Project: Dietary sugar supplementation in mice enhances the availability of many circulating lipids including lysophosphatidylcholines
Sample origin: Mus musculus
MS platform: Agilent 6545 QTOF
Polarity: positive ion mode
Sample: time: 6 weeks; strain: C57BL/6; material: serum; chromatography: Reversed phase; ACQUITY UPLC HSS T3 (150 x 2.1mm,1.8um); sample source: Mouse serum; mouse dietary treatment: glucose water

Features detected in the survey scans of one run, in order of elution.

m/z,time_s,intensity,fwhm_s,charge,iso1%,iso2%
334.3,102,1.3e3,6,-,-,-
668.5,102,9.6e2,15,-,-,-
668.0,102,9.1e2,21,1,40,-
266.2,102,8.3e2,3,-,-,-
222.1,102,8.1e2,6,-,-,-
403.2,103,5.5e2,10,-,-,-
445.6,103,1.0e3,17,-,-,-
246.2,103,7.4e2,5,-,-,-
161.1,103,5.4e2,7,-,-,-
398.3,103,3.8e2,7,-,-,-
1342.7,103,3.2e2,6,-,-,-
244.2,104,4.0e2,6,-,-,-
412.9,104,3.5e2,24,-,-,-
414.2,104,4.4e2,13,-,-,-
208.2,104,3.6e2,4,-,-,-
266.2,105,1.1e3,2,-,-,-
198.2,105,1.1e3,6,-,-,-
265.1,105,8.2e2,8,-,-,-
181.2,105,3.5e2,5,-,-,-
225.1,106,1.1e3,8,-,-,-
207.1,106,3.9e2,7,-,-,-
446.0,106,9.9e2,14,-,-,-
184.2,106,8.2e2,5,-,-,-
278.2,107,1.4e3,7,-,-,-
449.2,107,1.2e3,6,-,-,-
280.3,107,4.9e2,16,-,-,-
293.2,107,3.3e2,8,-,-,-
171.2,107,1.2e3,5,-,-,-
179.1,107,4.0e2,6,-,-,-
214.2,107,3.9e2,7,-,-,-
315.2,107,3.2e2,4,-,-,-
466.2,108,7.2e2,7,-,-,-
209.2,108,6.3e2,9,-,-,-
473.1,108,4.7e2,7,-,-,-
255.1,108,3.5e2,3,-,-,-
804.5,108,3.4e2,3,-,-,-
316.2,108,3.2e2,4,-,-,-
428.3,108,3.0e2,6,-,-,-
390.3,108,4.7e2,5,-,-,-
451.2,109,2.0e3,9,1,26,-
